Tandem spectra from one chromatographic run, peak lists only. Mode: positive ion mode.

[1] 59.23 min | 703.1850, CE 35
msms = [(685.2314,31),(684.4678,39),(658.8492,26),(656.1111,17),(630.2403,9),(628.1085,10),(622.1555,21),(620.9807,17),(617.3855,10),(613.1141,11),(603.1583,9),(593.4206,25),(555.3638,10),(526.8867,11),(523.4229,11),(506.2586,11),(491.1637,100),(473.2284,29),(437.3788,10),(395.1550,22),(385.2670,12),(377.2675,15),(373.4216,14),(361.1702,12),(341.4099,11),(309.1126,9),(301.1597,13),(273.1763,11)]

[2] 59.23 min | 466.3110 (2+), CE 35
msms = [(622.3422,11),(579.4771,5),(578.4009,37),(574.2155,6),(535.3576,18),(534.2480,71),(530.3554,7),(517.3444,11),(491.2851,16),(490.2630,100),(473.1544,17),(449.2913,6),(447.2605,10),(446.2166,100),(429.1863,16),(425.0928,5),(403.2612,5),(402.1595,48),(385.1534,10),(367.0104,5),(358.1642,15),(341.1846,10),(322.8744,5),(314.1483,4),(297.2741,7),(234.8080,5),(190.8108,7),(147.0168,22)]

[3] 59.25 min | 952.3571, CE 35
msms = [(934.2648,60),(895.0052,61),(854.0403,42),(790.6970,66),(775.9788,25),(685.7111,79),(599.6202,83),(598.0263,47),(572.7390,100),(417.4379,36),(411.2042,50)]

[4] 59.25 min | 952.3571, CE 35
msms = [(935.2422,88),(917.6872,36),(909.6105,18),(893.1520,11),(891.2814,22),(878.3257,14),(848.8047,24),(823.7651,44),(791.2966,100),(770.8403,10),(677.7245,10),(592.0000,33),(567.3314,15),(521.1854,19),(509.2720,16),(467.5157,25),(345.4154,31)]

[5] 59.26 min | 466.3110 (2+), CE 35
msms = [(622.3743,10),(579.2648,12),(578.2802,43),(574.3164,4),(535.3743,16),(534.2797,81),(530.3483,6),(517.2675,9),(491.2228,19),(490.2486,100),(473.2278,13),(449.1707,4),(448.3009,5),(447.4200,9),(446.2151,89),(429.2964,12),(424.9673,5),(403.2447,5),(402.2452,42),(385.1526,10),(358.3161,12),(341.2460,7),(314.1452,6),(297.2210,4),(278.9832,5),(264.9112,5),(191.0962,5),(147.0681,21)]

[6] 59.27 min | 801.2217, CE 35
msms = [(758.9700,2),(303.0846,51),(302.0745,59),(301.1032,100),(288.0594,4),(287.0719,7),(286.0917,11),(258.9661,3),(258.0166,5)]

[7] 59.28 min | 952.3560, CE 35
msms = [(935.4981,100),(922.9376,33),(917.0870,12),(909.3926,32),(898.6998,28),(892.5280,9),(891.4739,19),(802.2881,30),(789.2334,34),(780.7498,14),(758.5660,14),(733.3295,26),(693.0592,19),(648.9567,40),(575.1799,42),(559.2448,40),(463.1781,12),(453.4293,29)]

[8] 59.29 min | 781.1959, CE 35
msms = [(764.5325,2),(763.7706,5),(696.1179,8),(534.1915,7),(533.1191,4),(520.1934,100),(519.1129,62),(512.0040,3),(502.1229,4),(476.2300,3),(475.2842,3),(434.1425,6),(433.1068,5),(272.1422,42),(271.0165,83)]

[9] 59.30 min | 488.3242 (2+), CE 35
msms = [(622.4093,15),(578.3557,43),(574.3007,6),(561.1502,11),(534.3062,100),(530.3139,9),(517.1532,19),(478.8578,9),(473.2235,44),(471.2317,13),(470.3264,4),(469.0798,6),(446.3055,57),(442.4265,5),(429.2333,19),(420.7711,5),(402.2269,23),(385.2071,9),(380.9027,5),(367.0322,5),(357.8757,5),(341.3564,8),(309.1164,10),(297.2532,5),(265.0652,4),(190.8744,7),(177.0543,5),(147.0918,20)]

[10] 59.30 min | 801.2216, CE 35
msms = [(759.3615,3),(519.1830,3),(303.1429,35),(302.1518,67),(301.0606,100),(288.2399,5),(287.1017,7),(286.1160,8),(259.1102,2)]

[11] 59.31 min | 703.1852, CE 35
msms = [(685.8212,15),(685.0349,76),(670.9485,50),(667.0817,66),(659.4037,24),(657.4506,45),(621.7230,45),(571.2794,24),(570.5773,29),(563.4951,16),(542.8364,26),(541.2774,52),(525.4886,29),(506.9250,39),(501.1750,17),(491.0894,100),(490.3916,22),(488.4812,19),(473.1272,17),(455.1273,40),(441.3153,23),(437.1506,19),(396.3069,18),(393.3779,19),(369.1165,18),(365.8077,18),(327.1328,35),(293.1946,39)]

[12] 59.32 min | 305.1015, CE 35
msms = [(202.9982,100)]

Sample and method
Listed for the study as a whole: Petroselinum crispum, blank sample
Instrument: LTQ-FT (Thermo Fisher Scientific)
Run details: cultivar: Paramount; tissue: shoot; treatment: greenhouse grown, 15N labeled; organism: Petroselinum crispum
Title: LC-MS analysis of parsley
